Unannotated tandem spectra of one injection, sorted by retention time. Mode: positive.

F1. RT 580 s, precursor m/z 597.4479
107.0557 -- 13 / 121.0713 -- 15 / 133.0728 -- 14 / 145.0737 -- 20 / 157.0778 -- 12 / 159.0938 -- 17 / 161.1091 -- 14 / 173.1080 -- 19 / 323.1851 -- 26 / 325.2024 -- 13 / 339.1823 -- 235 / 340.1839 -- 46 / 341.1971 -- 295 / 342.2013 -- 74 / 343.2141 -- 118 / 344.2217 -- 16 / 345.1916 -- 12 / 345.2311 -- 29 / 367.1806 -- 14 / 369.1933 -- 14 / 457.3633 -- 18 / 539.4048 -- 24 / 540.4061 -- 15 / 579.4412 -- 21 / 581.4578 -- 23 / 594.4230 -- 44 / 595.4323 -- 440 / 597.4473 -- 1000

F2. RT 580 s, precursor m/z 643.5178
95.0532 -- 60 / 135.0895 -- 51 / 256.2496 -- 76 / 262.2372 -- 620 / 263.2399 -- 108 / 264.2530 -- 604 / 265.2561 -- 125 / 280.2492 -- 460 / 281.2534 -- 72 / 325.2006 -- 70 / 341.2013 -- 56 / 385.1906 -- 54 / 385.2273 -- 61 / 387.2032 -- 83 / 389.2213 -- 64 / 500.4794 -- 880 / 501.4825 -- 331 / 502.4943 -- 849 / 503.4970 -- 244 / 518.4904 -- 818 / 519.4933 -- 309 / 520.5052 -- 1000 / 521.5103 -- 283 / 581.4520 -- 153 / 582.4592 -- 68 / 583.4388 -- 57 / 640.4532 -- 155 / 641.4465 -- 394

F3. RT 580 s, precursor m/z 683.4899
124.0138 -- 145 / 151.0504 -- 114 / 151.0869 -- 29 / 163.0521 -- 119 / 165.0670 -- 294 / 166.0699 -- 26 / 175.0532 -- 37 / 177.0688 -- 85 / 189.0686 -- 40 / 191.0847 -- 64 / 203.0870 -- 149 / 204.0912 -- 25 / 205.1009 -- 68 / 273.1345 -- 57 / 273.1695 -- 141 / 283.1548 -- 125 / 301.1673 -- 368 / 302.1711 -- 79 / 315.1855 -- 31 / 333.1947 -- 1000 / 334.1989 -- 268 / 335.2008 -- 27 / 351.2806 -- 58 / 432.3058 -- 34 / 680.5123 -- 32 / 680.5837 -- 39 / 681.4796 -- 71 / 683.4889 -- 102

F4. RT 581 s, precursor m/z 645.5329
95.0531 -- 55 / 121.0716 -- 56 / 126.0017 -- 52 / 135.0895 -- 44 / 245.2098 -- 46 / 256.2511 -- 45 / 262.2369 -- 494 / 263.2396 -- 82 / 264.2536 -- 690 / 265.2549 -- 176 / 280.2485 -- 473 / 281.2521 -- 81 / 387.2052 -- 70 / 389.2201 -- 58 / 500.4789 -- 657 / 501.4815 -- 311 / 502.4940 -- 863 / 503.4974 -- 362 / 504.5026 -- 63 / 518.4908 -- 701 / 519.4931 -- 279 / 520.5054 -- 1000 / 521.5089 -- 318 / 522.5154 -- 85 / 582.4592 -- 34 / 627.5222 -- 39 / 642.4607 -- 108 / 643.4568 -- 257

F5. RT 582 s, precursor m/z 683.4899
95.0525 -- 37 / 124.0133 -- 66 / 151.0507 -- 76 / 163.0512 -- 127 / 165.0676 -- 226 / 166.0696 -- 25 / 175.0540 -- 50 / 177.0685 -- 131 / 191.0859 -- 96 / 203.0863 -- 129 / 205.1023 -- 51 / 255.1572 -- 48 / 273.1701 -- 79 / 283.1541 -- 125 / 284.1595 -- 46 / 301.1667 -- 338 / 302.1703 -- 64 / 315.1825 -- 41 / 322.2973 -- 73 / 333.1949 -- 1000 / 334.1985 -- 196 / 335.1980 -- 29 / 351.2805 -- 29 / 386.3023 -- 41 / 432.3075 -- 32 / 680.5090 -- 42 / 681.4837 -- 80 / 683.4889 -- 85

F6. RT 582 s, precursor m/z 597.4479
107.0547 -- 20 / 121.0721 -- 29 / 135.0907 -- 19 / 145.0755 -- 18 / 147.0898 -- 19 / 157.0762 -- 18 / 159.0937 -- 25 / 161.1074 -- 23 / 183.0947 -- 18 / 237.0545 -- 23 / 289.1646 -- 46 / 323.1880 -- 29 / 339.1819 -- 230 / 340.1852 -- 54 / 341.1968 -- 395 / 342.2023 -- 114 / 343.2153 -- 151 / 344.2235 -- 26 / 345.1884 -- 19 / 345.2278 -- 38 / 369.1928 -- 19 / 539.4082 -- 20 / 553.4553 -- 32 / 577.4280 -- 23 / 579.4326 -- 18 / 594.4227 -- 39 / 595.4321 -- 667 / 597.4478 -- 1000

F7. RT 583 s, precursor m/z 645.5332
95.0533 -- 58 / 135.0891 -- 58 / 256.2483 -- 84 / 262.2372 -- 514 / 263.2412 -- 83 / 264.2531 -- 781 / 265.2568 -- 213 / 280.2496 -- 415 / 281.2522 -- 64 / 341.1953 -- 92 / 387.2059 -- 118 / 389.2191 -- 72 / 394.2611 -- 54 / 417.3024 -- 55 / 500.4787 -- 642 / 501.4850 -- 237 / 502.4940 -- 988 / 503.4995 -- 396 / 504.5032 -- 85 / 518.4899 -- 667 / 519.4935 -- 234 / 520.5062 -- 1000 / 521.5084 -- 430 / 522.5140 -- 79 / 582.4814 -- 59 / 583.4789 -- 44 / 642.4690 -- 141 / 643.4577 -- 323

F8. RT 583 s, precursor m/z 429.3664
135.0525 -- 86 / 139.0509 -- 50 / 149.0706 -- 108 / 163.0878 -- 216 / 165.0670 -- 1000 / 166.0712 -- 108 / 167.0728 -- 32 / 173.1122 -- 45 / 174.0812 -- 37 / 175.0878 -- 63 / 176.0600 -- 35 / 177.0680 -- 125 / 178.0741 -- 35 / 179.0828 -- 35 / 184.0493 -- 36 / 187.0866 -- 52 / 191.0826 -- 129 / 201.1080 -- 33 / 205.1021 -- 145 / 206.1024 -- 36 / 219.1208 -- 82 / 261.1676 -- 38 / 275.1880 -- 51 / 303.2207 -- 37 / 367.1800 -- 50 / 427.1986 -- 44 / 427.2961 -- 84 / 429.3659 -- 138

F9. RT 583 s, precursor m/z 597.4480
105.0396 -- 26 / 121.0722 -- 24 / 131.0590 -- 20 / 133.0731 -- 29 / 145.0755 -- 23 / 147.0895 -- 44 / 159.0932 -- 44 / 161.1075 -- 25 / 197.1111 -- 21 / 237.0556 -- 28 / 277.1666 -- 20 / 289.1616 -- 34 / 323.1888 -- 38 / 339.1823 -- 272 / 340.1857 -- 76 / 341.1984 -- 496 / 342.2021 -- 128 / 343.2137 -- 182 / 344.2177 -- 29 / 345.1926 -- 21 / 345.2279 -- 69 / 577.4261 -- 34 / 578.4293 -- 21 / 579.4360 -- 42 / 581.4618 -- 22 / 594.4242 -- 52 / 595.4316 -- 792 / 597.4474 -- 1000

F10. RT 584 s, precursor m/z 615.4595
84.9946 -- 24 / 107.0546 -- 22 / 109.0701 -- 25 / 119.0546 -- 16 / 135.0896 -- 17 / 145.0754 -- 26 / 157.0769 -- 17 / 159.0918 -- 17 / 177.1402 -- 15 / 197.1111 -- 15 / 297.1915 -- 24 / 326.2062 -- 15 / 343.2144 -- 18 / 355.2153 -- 37 / 356.2178 -- 34 / 357.1915 -- 77 / 359.2112 -- 216 / 360.2123 -- 66 / 361.2228 -- 36 / 362.2296 -- 15 / 377.2241 -- 16 / 555.4015 -- 15 / 555.4374 -- 22 / 582.4594 -- 51 / 583.4543 -- 22 / 612.4662 -- 451 / 613.4482 -- 339 / 615.4595 -- 1000

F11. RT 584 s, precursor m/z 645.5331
95.0533 -- 60 / 97.0689 -- 61 / 109.0703 -- 55 / 121.0722 -- 60 / 262.2372 -- 412 / 263.2424 -- 83 / 264.2529 -- 958 / 265.2564 -- 222 / 280.2495 -- 488 / 281.2543 -- 109 / 330.2639 -- 68 / 341.1985 -- 86 / 387.2070 -- 164 / 394.2654 -- 138 / 500.4793 -- 527 / 501.4838 -- 217 / 502.4943 -- 1000 / 503.4976 -- 418 / 504.5012 -- 82 / 518.4882 -- 586 / 519.4937 -- 256 / 520.5050 -- 938 / 521.5084 -- 380 / 522.5144 -- 88 / 582.4813 -- 142 / 583.4810 -- 100 / 642.4734 -- 194 / 643.4570 -- 561

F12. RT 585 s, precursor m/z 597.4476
133.0726 -- 19 / 147.0923 -- 24 / 159.0911 -- 19 / 161.1079 -- 21 / 197.1118 -- 19 / 237.0549 -- 38 / 297.1712 -- 27 / 323.1856 -- 43 / 325.2010 -- 31 / 339.1821 -- 329 / 340.1859 -- 91 / 341.1982 -- 593 / 342.2002 -- 131 / 343.2134 -- 205 / 344.2163 -- 29 / 345.1972 -- 37 / 345.2287 -- 63 / 348.2738 -- 29 / 357.1956 -- 19 / 369.1989 -- 31 / 577.4244 -- 38 / 578.4175 -- 20 / 579.4388 -- 33 / 581.4523 -- 25 / 594.4213 -- 32 / 594.5059 -- 21 / 595.4326 -- 708 / 597.4470 -- 1000

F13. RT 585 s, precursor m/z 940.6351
104.0760 -- 54 / 132.0734 -- 36 / 314.0882 -- 108 / 315.0929 -- 22 / 339.1795 -- 21 / 341.2979 -- 20 / 544.3603 -- 704 / 545.3653 -- 256 / 546.3669 -- 34 / 556.1959 -- 63 / 558.2031 -- 28 / 562.3731 -- 197 / 563.3784 -- 67 / 627.4586 -- 21 / 629.2250 -- 197 / 630.2292 -- 117 / 631.2295 -- 37 / 647.2217 -- 20 / 659.2750 -- 24 / 665.2167 -- 45 / 681.5815 -- 38 / 937.6186 -- 27 / 937.6667 -- 20 / 937.7405 -- 24 / 938.6431 -- 40 / 938.7019 -- 27 / 938.7576 -- 23 / 940.6343 -- 1000

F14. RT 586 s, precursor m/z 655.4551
133.0737 -- 16 / 151.0862 -- 16 / 157.0756 -- 17 / 213.1447 -- 14 / 295.1912 -- 26 / 337.1685 -- 13 / 339.1820 -- 487 / 340.1850 -- 114 / 341.1933 -- 22 / 355.2113 -- 20 / 397.1941 -- 29 / 399.2063 -- 634 / 400.2101 -- 159 / 401.2157 -- 31 / 514.4951 -- 21 / 532.5067 -- 21 / 593.4196 -- 29 / 595.4326 -- 116 / 596.4370 -- 40 / 597.4413 -- 41 / 598.4471 -- 13 / 599.4570 -- 14 / 652.4758 -- 18 / 653.4447 -- 76 / 653.4701 -- 79 / 655.4551 -- 1000

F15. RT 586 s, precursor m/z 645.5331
95.0522 -- 55 / 109.0710 -- 60 / 121.0724 -- 58 / 135.0902 -- 42 / 149.1068 -- 44 / 256.2478 -- 61 / 262.2368 -- 291 / 263.2400 -- 47 / 264.2527 -- 737 / 265.2576 -- 178 / 280.2489 -- 416 / 281.2520 -- 114 / 341.1968 -- 74 / 387.2057 -- 411 / 388.2086 -- 70 / 500.4780 -- 512 / 501.4831 -- 183 / 502.4936 -- 1000 / 503.4974 -- 400 / 504.5038 -- 81 / 518.4893 -- 489 / 519.4924 -- 183 / 520.5054 -- 976 / 521.5083 -- 385 / 522.5121 -- 86 / 627.5243 -- 56 / 642.4739 -- 183 / 643.4540 -- 932

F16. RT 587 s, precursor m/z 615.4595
145.0744 -- 14 / 159.0936 -- 13 / 297.1888 -- 15 / 357.1935 -- 88 / 357.2283 -- 28 / 358.2001 -- 26 / 359.2113 -- 67 / 360.2081 -- 17 / 361.1868 -- 15 / 361.2237 -- 26 / 553.4203 -- 13 / 569.4572 -- 14 / 612.4330 -- 51 / 612.4631 -- 60 / 612.5159 -- 69 / 613.3628 -- 20 / 613.4438 -- 586 / 615.4591 -- 1000

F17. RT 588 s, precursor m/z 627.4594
84.9949 -- 99 / 109.0708 -- 20 / 297.1929 -- 36 / 311.2087 -- 26 / 339.1812 -- 34 / 341.1969 -- 41 / 369.1952 -- 97 / 370.1975 -- 35 / 371.2097 -- 1000 / 372.2134 -- 254 / 373.2246 -- 370 / 374.2304 -- 69 / 624.0344 -- 65 / 624.4292 -- 75 / 624.5192 -- 160 / 625.4417 -- 230 / 625.5177 -- 101 / 627.4560 -- 262

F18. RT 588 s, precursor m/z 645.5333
93.0373 -- 54 / 95.0519 -- 47 / 256.2463 -- 62 / 262.2382 -- 246 / 263.2386 -- 63 / 264.2537 -- 764 / 265.2583 -- 165 / 280.2496 -- 371 / 281.2549 -- 91 / 341.1985 -- 222 / 342.2053 -- 89 / 387.2080 -- 251 / 388.2101 -- 58 / 500.4781 -- 413 / 501.4827 -- 149 / 502.4948 -- 1000 / 503.4978 -- 386 / 504.5059 -- 64 / 518.4907 -- 385 / 519.4909 -- 130 / 520.5050 -- 902 / 521.5083 -- 406 / 522.5137 -- 98 / 582.4573 -- 49 / 583.4320 -- 48 / 627.5201 -- 52 / 642.4797 -- 266 / 643.4570 -- 706

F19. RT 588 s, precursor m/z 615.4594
159.0904 -- 22 / 357.1947 -- 176 / 359.2109 -- 100 / 360.2177 -- 25 / 361.2245 -- 35 / 361.2722 -- 49 / 569.4611 -- 25 / 612.4592 -- 113 / 612.5172 -- 93 / 613.4446 -- 1000 / 615.4585 -- 878

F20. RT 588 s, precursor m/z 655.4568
131.0571 -- 69 / 143.0614 -- 62 / 151.0505 -- 64 / 157.0761 -- 102 / 165.0659 -- 61 / 199.1272 -- 57 / 337.1653 -- 55 / 339.1813 -- 243 / 341.1983 -- 58 / 353.1956 -- 54 / 367.1738 -- 78 / 371.2090 -- 268 / 372.2112 -- 78 / 397.2225 -- 153 / 399.2062 -- 749 / 400.2096 -- 146 / 401.2180 -- 186 / 403.2403 -- 66 / 514.4969 -- 124 / 593.4203 -- 118 / 595.4465 -- 94 / 596.4422 -- 66 / 597.4164 -- 177 / 599.4675 -- 100 / 652.4573 -- 89 / 652.5397 -- 64 / 653.4643 -- 492 / 655.4569 -- 1000

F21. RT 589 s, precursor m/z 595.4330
107.0534 -- 64 / 121.0717 -- 53 / 237.0551 -- 74 / 238.2334 -- 86 / 280.2472 -- 65 / 297.2769 -- 87 / 313.2598 -- 65 / 321.2326 -- 54 / 323.1848 -- 191 / 324.1876 -- 54 / 325.1997 -- 61 / 337.1652 -- 455 / 338.1692 -- 114 / 339.1817 -- 566 / 339.2868 -- 159 / 340.1833 -- 153 / 341.1975 -- 767 / 342.2031 -- 145 / 343.2118 -- 247 / 371.2079 -- 190 / 537.3873 -- 48 / 577.4254 -- 116 / 578.4268 -- 53 / 579.4297 -- 76 / 592.4953 -- 67 / 593.4161 -- 421 / 593.5019 -- 80 / 595.4318 -- 1000

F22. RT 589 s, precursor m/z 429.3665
95.0522 -- 24 / 107.0534 -- 22 / 109.0717 -- 25 / 135.0552 -- 37 / 137.0703 -- 35 / 139.0483 -- 34 / 149.0699 -- 113 / 151.0504 -- 51 / 163.0872 -- 162 / 164.0913 -- 22 / 165.0670 -- 1000 / 166.0706 -- 112 / 167.0473 -- 50 / 175.0889 -- 66 / 177.0680 -- 169 / 177.1051 -- 25 / 179.0824 -- 27 / 187.0916 -- 34 / 191.0854 -- 142 / 201.1063 -- 26 / 205.1021 -- 134 / 206.1054 -- 32 / 219.1193 -- 74 / 233.1338 -- 52 / 247.1539 -- 26 / 289.2032 -- 39 / 427.2950 -- 29 / 429.3653 -- 185

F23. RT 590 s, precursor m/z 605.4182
93.0368 -- 50 / 107.0560 -- 63 / 121.0706 -- 52 / 133.0732 -- 57 / 135.0903 -- 66 / 157.0732 -- 49 / 159.0920 -- 83 / 173.1084 -- 48 / 187.1256 -- 53 / 197.1103 -- 48 / 211.1298 -- 60 / 253.1771 -- 54 / 299.1847 -- 53 / 301.1992 -- 48 / 325.2073 -- 70 / 346.1969 -- 61 / 346.2336 -- 53 / 347.2467 -- 49 / 351.1815 -- 66 / 351.2409 -- 435 / 352.2422 -- 84 / 353.1981 -- 1000 / 354.2015 -- 282 / 355.2117 -- 111 / 602.4561 -- 487 / 603.4087 -- 359 / 603.4573 -- 470 / 605.4207 -- 311

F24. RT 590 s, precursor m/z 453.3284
187.0148 -- 1000 / 188.0181 -- 112 / 189.0191 -- 22 / 205.0259 -- 45 / 453.3300 -- 174

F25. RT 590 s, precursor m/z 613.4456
145.0751 -- 24 / 154.0447 -- 22 / 247.1135 -- 22 / 325.2019 -- 32 / 355.1791 -- 42 / 355.2152 -- 220 / 356.2191 -- 54 / 357.1950 -- 151 / 358.1950 -- 35 / 359.2145 -- 37 / 361.2721 -- 80 / 513.3898 -- 149 / 514.3906 -- 38 / 555.3977 -- 44 / 581.4535 -- 46 / 610.4534 -- 53 / 611.4630 -- 1000

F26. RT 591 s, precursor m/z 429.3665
135.0533 -- 53 / 137.0684 -- 52 / 149.0702 -- 143 / 151.0498 -- 29 / 159.0921 -- 26 / 163.0877 -- 177 / 165.0673 -- 1000 / 166.0710 -- 124 / 167.0460 -- 60 / 173.0725 -- 27 / 173.1090 -- 30 / 175.0892 -- 68 / 177.0681 -- 179 / 177.1038 -- 42 / 179.0829 -- 23 / 187.0901 -- 37 / 189.1045 -- 25 / 191.0855 -- 158 / 192.0881 -- 26 / 201.1047 -- 31 / 205.1025 -- 151 / 206.1064 -- 23 / 219.1194 -- 68 / 233.1353 -- 46 / 247.1536 -- 22 / 289.2021 -- 28 / 303.2199 -- 22 / 429.3665 -- 140

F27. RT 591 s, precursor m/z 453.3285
187.0145 -- 1000 / 188.0193 -- 128 / 205.0268 -- 38 / 453.3292 -- 108

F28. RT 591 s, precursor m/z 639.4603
262.2372 -- 41 / 280.2512 -- 23 / 311.1864 -- 38 / 325.1977 -- 18 / 337.1664 -- 73 / 339.2899 -- 47 / 353.1967 -- 18 / 355.1780 -- 824 / 356.1809 -- 198 / 357.1835 -- 28 / 369.1961 -- 27 / 381.1940 -- 19 / 383.2106 -- 34 / 385.2263 -- 45 / 387.2052 -- 51 / 500.4785 -- 68 / 518.4917 -- 36 / 574.4830 -- 17 / 579.4346 -- 30 / 581.4514 -- 34 / 621.4523 -- 20 / 622.4578 -- 19 / 636.5197 -- 24 / 637.4470 -- 70 / 637.5216 -- 28 / 639.4601 -- 1000

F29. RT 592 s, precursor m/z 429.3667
109.0699 -- 22 / 121.0727 -- 30 / 135.0534 -- 54 / 137.0701 -- 42 / 139.0476 -- 28 / 149.0708 -- 127 / 151.0514 -- 23 / 159.0927 -- 29 / 163.0874 -- 162 / 164.0906 -- 31 / 165.0672 -- 1000 / 166.0708 -- 89 / 175.0889 -- 82 / 177.0680 -- 178 / 178.0726 -- 26 / 179.0842 -- 28 / 189.1064 -- 27 / 190.0817 -- 23 / 191.0849 -- 173 / 201.1055 -- 35 / 203.0870 -- 34 / 205.1013 -- 155 / 219.1198 -- 95 / 233.1366 -- 44 / 247.1514 -- 32 / 289.1998 -- 36 / 427.2923 -- 24 / 429.3657 -- 130

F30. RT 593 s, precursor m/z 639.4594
262.2388 -- 112 / 280.2488 -- 52 / 311.1839 -- 41 / 323.1862 -- 48 / 325.2004 -- 47 / 337.1684 -- 76 / 353.2000 -- 60 / 355.1785 -- 792 / 356.1839 -- 176 / 357.1885 -- 77 / 369.1959 -- 180 / 370.1993 -- 46 / 381.1969 -- 55 / 383.2115 -- 79 / 383.2485 -- 43 / 385.1909 -- 45 / 385.2259 -- 176 / 500.4772 -- 182 / 518.4902 -- 161 / 579.4385 -- 127 / 580.4409 -- 52 / 581.4506 -- 90 / 583.4660 -- 43 / 636.4609 -- 67 / 636.5132 -- 77 / 637.4456 -- 258 / 637.5236 -- 75 / 639.4583 -- 1000

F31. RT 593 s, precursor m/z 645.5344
95.0532 -- 56 / 97.0686 -- 34 / 109.0697 -- 38 / 121.0730 -- 35 / 135.0892 -- 43 / 247.2242 -- 32 / 256.2465 -- 46 / 262.2379 -- 197 / 263.2399 -- 34 / 264.2527 -- 744 / 265.2578 -- 141 / 280.2493 -- 331 / 281.2528 -- 69 / 323.1894 -- 45 / 387.2068 -- 57 / 500.4799 -- 238 / 501.4808 -- 94 / 502.4944 -- 918 / 503.4971 -- 355 / 504.5044 -- 67 / 518.4902 -- 264 / 519.4978 -- 93 / 520.5050 -- 1000 / 521.5090 -- 385 / 522.5121 -- 76 / 627.5242 -- 66 / 642.4758 -- 116 / 643.4566 -- 580

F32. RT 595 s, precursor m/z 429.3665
109.0714 -- 30 / 135.0540 -- 44 / 137.0688 -- 79 / 139.0477 -- 27 / 149.0701 -- 102 / 159.0572 -- 24 / 159.0910 -- 24 / 163.0871 -- 171 / 164.0900 -- 24 / 165.0668 -- 1000 / 166.0712 -- 158 / 173.1084 -- 37 / 175.0892 -- 61 / 177.0690 -- 163 / 177.1058 -- 46 / 178.0769 -- 26 / 179.0830 -- 28 / 187.0900 -- 26 / 191.0855 -- 175 / 201.1078 -- 44 / 203.0843 -- 24 / 205.1009 -- 212 / 219.1178 -- 112 / 233.1378 -- 55 / 345.2661 -- 25 / 401.3312 -- 34 / 427.2953 -- 49 / 429.3653 -- 182

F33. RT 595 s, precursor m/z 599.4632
145.0751 -- 23 / 147.0899 -- 32 / 159.0932 -- 26 / 161.1084 -- 27 / 171.0916 -- 25 / 173.1095 -- 20 / 199.1285 -- 25 / 265.1805 -- 43 / 283.1919 -- 41 / 325.2018 -- 24 / 339.1835 -- 27 / 340.1939 -- 25 / 341.1982 -- 380 / 342.1981 -- 58 / 343.2130 -- 294 / 344.2177 -- 63 / 345.2285 -- 133 / 537.3840 -- 35 / 539.4089 -- 27 / 541.4180 -- 21 / 555.4723 -- 81 / 556.4774 -- 33 / 581.4587 -- 36 / 582.4604 -- 25 / 583.4683 -- 31 / 596.4368 -- 168 / 597.4477 -- 1000 / 599.4634 -- 924

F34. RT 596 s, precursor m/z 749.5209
184.0512 -- 117 / 185.0550 -- 10 / 239.2205 -- 10 / 309.2345 -- 5 / 313.2601 -- 18 / 314.2646 -- 7 / 361.2656 -- 5 / 475.3230 -- 8 / 493.2725 -- 52 / 494.2759 -- 19 / 497.3040 -- 145 / 498.3081 -- 42 / 499.3114 -- 8 / 581.4537 -- 8 / 687.4930 -- 6 / 688.5560 -- 10 / 746.5593 -- 13 / 746.5885 -- 13 / 747.5636 -- 13 / 749.5206 -- 1000

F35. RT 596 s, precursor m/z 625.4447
369.1940 -- 195 / 370.1974 -- 40 / 371.2097 -- 119 / 372.2151 -- 24 / 393.9611 -- 32 / 415.9661 -- 24 / 455.9799 -- 21 / 475.9893 -- 32 / 477.9840 -- 47 / 540.0045 -- 129 / 541.0071 -- 22 / 558.0145 -- 41 / 622.0284 -- 1000 / 623.0322 -- 234 / 623.4603 -- 73 / 625.4443 -- 157

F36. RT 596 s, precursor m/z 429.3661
85.0684 -- 27 / 109.0710 -- 41 / 135.0521 -- 28 / 137.0689 -- 39 / 149.0699 -- 73 / 163.0879 -- 167 / 165.0674 -- 1000 / 166.0713 -- 84 / 175.0895 -- 70 / 177.0669 -- 122 / 177.1059 -- 56 / 178.0740 -- 49 / 187.0894 -- 33 / 189.1049 -- 46 / 190.0739 -- 28 / 191.0847 -- 165 / 192.0879 -- 27 / 201.1104 -- 48 / 204.0926 -- 32 / 205.1023 -- 146 / 206.1047 -- 36 / 215.1255 -- 26 / 219.1193 -- 79 / 233.1376 -- 28 / 261.1704 -- 26 / 367.1736 -- 34 / 427.2957 -- 79 / 429.3668 -- 121

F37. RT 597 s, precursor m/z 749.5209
184.0511 -- 37 / 239.2200 -- 9 / 243.0666 -- 6 / 309.2299 -- 6 / 313.2612 -- 23 / 314.2654 -- 6 / 475.3232 -- 7 / 493.2730 -- 67 / 494.2772 -- 19 / 495.2796 -- 5 / 497.3051 -- 161 / 498.3073 -- 46 / 499.3104 -- 9 / 749.5211 -- 1000

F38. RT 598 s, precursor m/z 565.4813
81.0355 -- 29 / 85.0660 -- 30 / 95.0530 -- 50 / 109.0704 -- 39 / 121.0720 -- 20 / 133.0728 -- 31 / 135.0903 -- 29 / 137.1050 -- 43 / 147.0904 -- 22 / 217.1750 -- 49 / 235.1875 -- 37 / 239.2180 -- 38 / 257.2338 -- 38 / 282.2666 -- 33 / 309.1695 -- 33 / 309.2291 -- 161 / 310.2332 -- 39 / 310.2966 -- 40 / 313.2614 -- 1000 / 314.2651 -- 192 / 315.2708 -- 21 / 547.4700 -- 52 / 548.4720 -- 24 / 563.4155 -- 21

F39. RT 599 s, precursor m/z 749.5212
84.9952 -- 6 / 127.0116 -- 6 / 184.0515 -- 70 / 185.0552 -- 10 / 239.2191 -- 12 / 243.0665 -- 7 / 309.2272 -- 7 / 313.2626 -- 29 / 314.2649 -- 8 / 475.3205 -- 10 / 493.2751 -- 79 / 494.2795 -- 21 / 497.3048 -- 186 / 498.3073 -- 53 / 499.3157 -- 9 / 579.4379 -- 6 / 581.4522 -- 7 / 746.5797 -- 10 / 747.5311 -- 9 / 747.5784 -- 7 / 749.5209 -- 1000

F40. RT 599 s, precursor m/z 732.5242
135.0893 -- 54 / 147.0891 -- 49 / 161.1087 -- 68 / 184.0514 -- 56 / 313.2617 -- 47 / 321.3017 -- 138 / 325.2654 -- 78 / 336.3162 -- 64 / 349.1905 -- 192 / 350.1905 -- 51 / 361.2668 -- 104 / 383.3549 -- 181 / 384.3640 -- 60 / 416.3065 -- 276 / 417.3118 -- 68 / 428.3650 -- 156 / 429.3664 -- 55 / 480.3072 -- 321 / 481.3133 -- 78 / 595.4266 -- 48 / 668.5217 -- 386 / 669.5246 -- 178 / 670.5293 -- 46 / 729.5472 -- 204 / 729.6001 -- 136 / 730.5420 -- 149 / 730.5989 -- 107 / 732.5235 -- 1000

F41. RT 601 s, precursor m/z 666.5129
129.9759 -- 13 / 147.9866 -- 59 / 152.0428 -- 21 / 251.1825 -- 17 / 259.1521 -- 13 / 319.1785 -- 19 / 347.2117 -- 23 / 355.2141 -- 53 / 365.2263 -- 13 / 374.2933 -- 176 / 375.2986 -- 38 / 376.3120 -- 18 / 438.2953 -- 336 / 439.2981 -- 96 / 440.2973 -- 28 / 531.4720 -- 20 / 542.4885 -- 38 / 560.5005 -- 65 / 561.5046 -- 24 / 586.5139 -- 12 / 602.5104 -- 291 / 603.4563 -- 16 / 603.5151 -- 124 / 604.5173 -- 24 / 611.4689 -- 39 / 663.5042 -- 26 / 664.5103 -- 21 / 666.5112 -- 1000

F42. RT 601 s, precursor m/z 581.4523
109.0697 -- 18 / 119.0560 -- 20 / 121.0713 -- 28 / 131.0587 -- 27 / 133.0757 -- 41 / 145.0750 -- 20 / 157.0766 -- 18 / 159.0926 -- 28 / 161.1091 -- 26 / 171.0939 -- 29 / 173.1088 -- 18 / 187.1249 -- 22 / 197.1128 -- 24 / 199.1273 -- 21 / 267.1933 -- 37 / 323.1862 -- 263 / 324.1904 -- 67 / 325.2019 -- 502 / 326.2055 -- 90 / 327.1840 -- 35 / 327.2183 -- 219 / 328.2216 -- 67 / 329.1997 -- 21 / 329.2290 -- 18 / 578.4249 -- 52 / 579.3291 -- 18 / 579.4371 -- 430 / 581.4522 -- 1000

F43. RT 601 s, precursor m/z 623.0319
269.9216 -- 38 / 289.9288 -- 53 / 290.9145 -- 38 / 331.9424 -- 134 / 339.1834 -- 47 / 341.1974 -- 46 / 351.9473 -- 51 / 367.1791 -- 231 / 368.1798 -- 46 / 369.1949 -- 515 / 370.1961 -- 69 / 371.2093 -- 226 / 373.9546 -- 38 / 391.9680 -- 42 / 393.9629 -- 202 / 413.9671 -- 139 / 415.9640 -- 114 / 455.9814 -- 169 / 457.9812 -- 52 / 475.9899 -- 163 / 477.9868 -- 306 / 540.0033 -- 908 / 541.0049 -- 109 / 558.0159 -- 267 / 620.4864 -- 40 / 621.4514 -- 93 / 621.5084 -- 48 / 623.0315 -- 1000

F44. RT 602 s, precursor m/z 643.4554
262.2373 -- 7 / 264.2529 -- 45 / 265.2566 -- 7 / 280.2488 -- 19 / 352.3122 -- 23 / 371.2099 -- 7 / 385.2247 -- 9 / 387.2049 -- 33 / 405.2186 -- 7 / 416.3115 -- 6 / 459.3372 -- 7 / 500.4799 -- 15 / 501.4825 -- 5 / 502.4950 -- 52 / 503.4978 -- 16 / 518.4927 -- 16 / 520.5035 -- 52 / 521.5078 -- 16 / 581.4526 -- 7 / 640.4639 -- 16 / 640.5532 -- 5 / 641.4741 -- 32 / 643.4554 -- 1000

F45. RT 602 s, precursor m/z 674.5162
150.0636 -- 13 / 171.0954 -- 10 / 220.1471 -- 12 / 275.1838 -- 11 / 353.3118 -- 10 / 355.2133 -- 91 / 356.2144 -- 25 / 357.2225 -- 8 / 358.2980 -- 142 / 359.3015 -- 36 / 360.3131 -- 29 / 371.2095 -- 23 / 422.2995 -- 395 / 423.3031 -- 110 / 424.2995 -- 25 / 469.3916 -- 8 / 610.5174 -- 299 / 611.4661 -- 98 / 611.5184 -- 167 / 612.4922 -- 48 / 613.4927 -- 30 / 614.5042 -- 22 / 671.4849 -- 83 / 672.4951 -- 60 / 674.5167 -- 1000

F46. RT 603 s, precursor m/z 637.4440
159.0914 -- 30 / 183.0805 -- 78 / 259.1519 -- 46 / 315.1877 -- 25 / 319.1565 -- 77 / 321.1710 -- 235 / 322.1721 -- 80 / 322.2964 -- 36 / 347.2108 -- 62 / 349.2652 -- 36 / 371.2091 -- 54 / 379.1786 -- 186 / 380.1833 -- 48 / 381.1943 -- 1000 / 382.1982 -- 300 / 383.2080 -- 93 / 385.2251 -- 51 / 575.4052 -- 146 / 576.4098 -- 62 / 577.4219 -- 320 / 578.4260 -- 114 / 579.4320 -- 98 / 581.4543 -- 48 / 603.4622 -- 29 / 634.4686 -- 49 / 635.4285 -- 263 / 635.5153 -- 44 / 637.4437 -- 952

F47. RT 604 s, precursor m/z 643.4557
256.2472 -- 11 / 262.2357 -- 27 / 264.2537 -- 122 / 265.2563 -- 22 / 280.2497 -- 76 / 352.3121 -- 11 / 357.1926 -- 17 / 371.2077 -- 21 / 385.2268 -- 59 / 387.2047 -- 69 / 387.2397 -- 26 / 388.2104 -- 19 / 500.4809 -- 35 / 501.4786 -- 12 / 502.4951 -- 163 / 503.5002 -- 44 / 504.5022 -- 14 / 518.4907 -- 41 / 519.4906 -- 16 / 520.5033 -- 161 / 521.5086 -- 51 / 580.4351 -- 12 / 581.4507 -- 22 / 582.4528 -- 11 / 583.4665 -- 16 / 640.4667 -- 43 / 641.4753 -- 148 / 643.4551 -- 1000

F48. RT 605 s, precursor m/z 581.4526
159.0929 -- 21 / 260.2216 -- 44 / 323.1860 -- 63 / 325.2022 -- 1000 / 326.2056 -- 225 / 327.2166 -- 86 / 328.2202 -- 23 / 578.4236 -- 35 / 579.4374 -- 156 / 581.4521 -- 611

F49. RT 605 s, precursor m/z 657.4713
121.0714 -- 18 / 133.0731 -- 11 / 147.0915 -- 12 / 151.0512 -- 16 / 168.0786 -- 11 / 253.1786 -- 20 / 299.1873 -- 16 / 341.1973 -- 17 / 343.2148 -- 11 / 353.2016 -- 64 / 355.2135 -- 75 / 369.1937 -- 19 / 370.1993 -- 14 / 371.2118 -- 11 / 373.1906 -- 11 / 399.2102 -- 35 / 400.2126 -- 16 / 401.2244 -- 34 / 403.2371 -- 20 / 408.2824 -- 12 / 595.4278 -- 21 / 596.4937 -- 12 / 597.4468 -- 40 / 598.4500 -- 13 / 599.4675 -- 15 / 654.4826 -- 42 / 655.4598 -- 201 / 657.4708 -- 1000

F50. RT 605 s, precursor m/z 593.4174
145.0758 -- 21 / 280.2505 -- 33 / 337.1665 -- 1000 / 338.1697 -- 219 / 339.1764 -- 58 / 341.1965 -- 35 / 590.4770 -- 38 / 591.4434 -- 30 / 591.4996 -- 24 / 593.4181 -- 160

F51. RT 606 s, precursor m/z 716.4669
101.0364 -- 8 / 108.0162 -- 27 / 121.0726 -- 8 / 149.1052 -- 8 / 184.0510 -- 32 / 352.3116 -- 86 / 353.3155 -- 17 / 359.2112 -- 8 / 365.1628 -- 24 / 366.1647 -- 7 / 398.2992 -- 9 / 409.1925 -- 10 / 416.3118 -- 68 / 417.3167 -- 22 / 424.2428 -- 19 / 428.3686 -- 9 / 445.2271 -- 8 / 458.2365 -- 7 / 460.2170 -- 161 / 461.2230 -- 44 / 462.2177 -- 72 / 463.2380 -- 20 / 680.4881 -- 12 / 681.5015 -- 7 / 713.4871 -- 19 / 713.5313 -- 24 / 714.4877 -- 56 / 716.4650 -- 1000

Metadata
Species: Sarcophyton glaucum
Instrument: maXis
Study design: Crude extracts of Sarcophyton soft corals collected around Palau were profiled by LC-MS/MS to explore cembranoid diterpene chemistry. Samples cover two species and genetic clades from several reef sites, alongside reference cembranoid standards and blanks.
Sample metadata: method: C18 reverse phase, ESI positive, maXis; extract: dichloromethane-methanol (1:1); strain: S. glaucum clade F; latitude and longitude as deposited: 7.27 N, 134.53 E; material: soft coral crude extract; setting: Short Drop-Off
Study: Sarcophyton coral samples from Palau
Keywords: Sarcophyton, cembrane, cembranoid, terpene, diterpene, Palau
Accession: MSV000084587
